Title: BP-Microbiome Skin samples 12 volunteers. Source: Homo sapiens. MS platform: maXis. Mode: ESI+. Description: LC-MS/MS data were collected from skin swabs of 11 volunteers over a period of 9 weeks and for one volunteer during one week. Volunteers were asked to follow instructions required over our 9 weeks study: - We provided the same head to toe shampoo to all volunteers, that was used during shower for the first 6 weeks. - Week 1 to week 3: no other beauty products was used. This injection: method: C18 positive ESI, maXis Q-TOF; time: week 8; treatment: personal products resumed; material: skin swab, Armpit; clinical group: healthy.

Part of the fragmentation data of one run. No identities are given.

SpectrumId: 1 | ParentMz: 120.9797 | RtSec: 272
84.963(9999)
102.031(8158)
105.070(7236)

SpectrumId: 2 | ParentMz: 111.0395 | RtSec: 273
79.018(7031)
87.001(5444)
88.026(7226)
99.013(9999)
99.880(3960)
109.058(4355)
111.039(5346)

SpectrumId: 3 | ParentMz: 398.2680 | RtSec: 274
114.093(6591)
121.068(3296)
133.101(3466)
147.111(3864)
152.118(3579)
169.128(3466)
191.104(3806)
223.161(3352)
285.186(9999)
291.243(3408)

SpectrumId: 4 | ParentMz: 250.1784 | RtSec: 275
120.987(9386)
132.988(7959)
133.101(9999)
146.964(7346)
202.976(8363)
226.963(9999)

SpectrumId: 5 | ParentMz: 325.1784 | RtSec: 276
121.065(8823)
127.110(8529)
135.120(8676)
151.136(8383)
219.064(8383)
227.149(8383)
267.174(9117)
285.276(8676)
307.161(9852)
307.208(9999)

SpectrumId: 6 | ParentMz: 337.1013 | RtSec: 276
93.072(4909)
141.067(4726)
143.105(5820)
205.126(5180)
233.071(5000)
291.148(5000)
293.211(5000)
295.175(5092)
314.946(6547)
337.101(9999)

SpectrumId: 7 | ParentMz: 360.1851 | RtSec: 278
99.079(2990)
109.103(3195)
155.106(3144)
163.041(3042)
163.074(9999)
164.080(3195)
171.143(3144)
279.191(3401)
306.216(3042)
309.211(3247)

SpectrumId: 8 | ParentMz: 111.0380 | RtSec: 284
84.063(9628)
93.069(9999)
97.024(7406)
108.016(1111)

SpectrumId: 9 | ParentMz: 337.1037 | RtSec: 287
143.103(2646)
187.078(3967)
205.189(2593)
206.955(2805)
247.122(3015)
278.159(3545)
301.109(2964)
318.931(2169)
319.055(2328)
337.099(9999)

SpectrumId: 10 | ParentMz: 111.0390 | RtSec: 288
88.024(9999)
91.026(909)
99.012(5151)
102.033(5380)
105.021(3181)

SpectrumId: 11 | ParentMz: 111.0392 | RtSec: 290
79.014(5429)
88.024(9999)
96.012(6552)
97.028(8017)
108.020(6552)
111.039(2413)

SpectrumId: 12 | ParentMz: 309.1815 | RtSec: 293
123.985(2201)
190.009(7001)
222.879(9999)
238.078(6203)
248.173(8603)
254.197(1800)
256.182(8005)
273.908(9600)
290.189(7603)
293.187(6602)

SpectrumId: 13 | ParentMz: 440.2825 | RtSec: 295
94.032(9999)
123.080(5000)
145.100(4909)
173.130(5180)
245.105(4726)
371.040(4636)
388.256(5454)
396.197(6362)
423.264(5820)
440.284(8183)

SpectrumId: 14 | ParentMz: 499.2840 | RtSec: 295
105.072(9844)
151.119(9844)
287.281(9689)
297.996(9534)
323.141(9999)
357.094(9999)
383.313(8617)
415.888(8920)
481.322(8617)
497.258(9075)

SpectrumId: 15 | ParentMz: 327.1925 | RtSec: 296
120.068(5947)
172.942(5776)
179.132(6464)
191.118(5688)
209.151(5947)
287.198(7929)
291.230(5517)
309.191(5688)
311.195(5429)
327.191(9999)

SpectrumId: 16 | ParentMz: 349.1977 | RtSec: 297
95.091(5063)
123.080(4101)
125.095(4487)
189.114(3012)
271.204(3076)
275.111(3398)
289.221(9999)
310.177(3781)
318.235(2885)
327.195(2949)

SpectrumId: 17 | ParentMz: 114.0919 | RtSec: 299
114.036(1319)
114.091(9999)
114.273(469)

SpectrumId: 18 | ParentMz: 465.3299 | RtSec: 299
102.069(5405)
203.146(4443)
253.099(4592)
257.182(7997)
414.299(8886)
430.304(9999)
448.306(6293)
449.313(6518)
450.316(7187)
450.500(5185)

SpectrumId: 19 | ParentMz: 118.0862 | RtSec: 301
100.025(1238)
118.085(9999)

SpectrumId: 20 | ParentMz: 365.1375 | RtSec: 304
161.057(4729)
209.071(4419)
232.201(5117)
264.881(5273)
306.174(4340)
329.169(5893)
348.213(4340)
351.213(4419)
363.224(3877)
365.134(9999)

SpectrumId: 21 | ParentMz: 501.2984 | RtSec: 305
95.085(1750)
99.082(1644)
127.110(1830)
162.026(3581)
287.233(2600)
324.267(2519)
380.261(2202)
408.241(1592)
483.281(1910)
501.297(9999)

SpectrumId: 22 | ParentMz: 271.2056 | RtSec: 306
129.070(3056)
131.088(3222)
135.120(5039)
147.114(3842)
171.120(4711)
183.119(4379)
230.200(4008)
253.196(5908)
255.159(5205)
271.209(9999)

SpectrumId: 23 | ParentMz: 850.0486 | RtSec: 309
195.107(4760)
221.128(5317)
288.907(4760)
301.178(5161)
401.131(4602)
573.285(5000)
615.329(5239)
641.087(5000)
808.001(9999)
808.999(9364)

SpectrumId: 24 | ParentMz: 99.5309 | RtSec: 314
88.023(9999)
88.523(1969)
90.520(1594)
97.027(2063)
99.531(4467)

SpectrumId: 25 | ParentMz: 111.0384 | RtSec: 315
87.124(8656)
88.024(2239)
88.045(9999)
97.034(9701)
99.010(7314)

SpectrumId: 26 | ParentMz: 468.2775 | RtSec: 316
95.093(3039)
98.943(3435)
105.072(2995)
109.072(2556)
110.067(3171)
122.025(2556)
181.095(2820)
185.130(2335)
388.237(2556)
468.280(9999)

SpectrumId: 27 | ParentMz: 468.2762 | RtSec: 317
108.078(9164)
122.032(6943)
163.111(9442)
197.014(7636)
201.125(8886)
242.203(7221)
269.237(9027)
273.188(8471)
307.162(9584)
405.262(9999)

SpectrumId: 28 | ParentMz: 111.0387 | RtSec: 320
88.024(4499)
97.038(4855)
99.014(9999)
100.053(3642)

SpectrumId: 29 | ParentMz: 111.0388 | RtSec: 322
79.016(9999)
82.024(5263)
92.011(1974)
92.944(5131)
97.030(4736)
99.018(8686)
100.031(6972)

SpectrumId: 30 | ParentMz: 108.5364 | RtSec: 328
78.501(4231)
87.542(4846)
90.948(4616)
98.513(9999)
98.812(846)
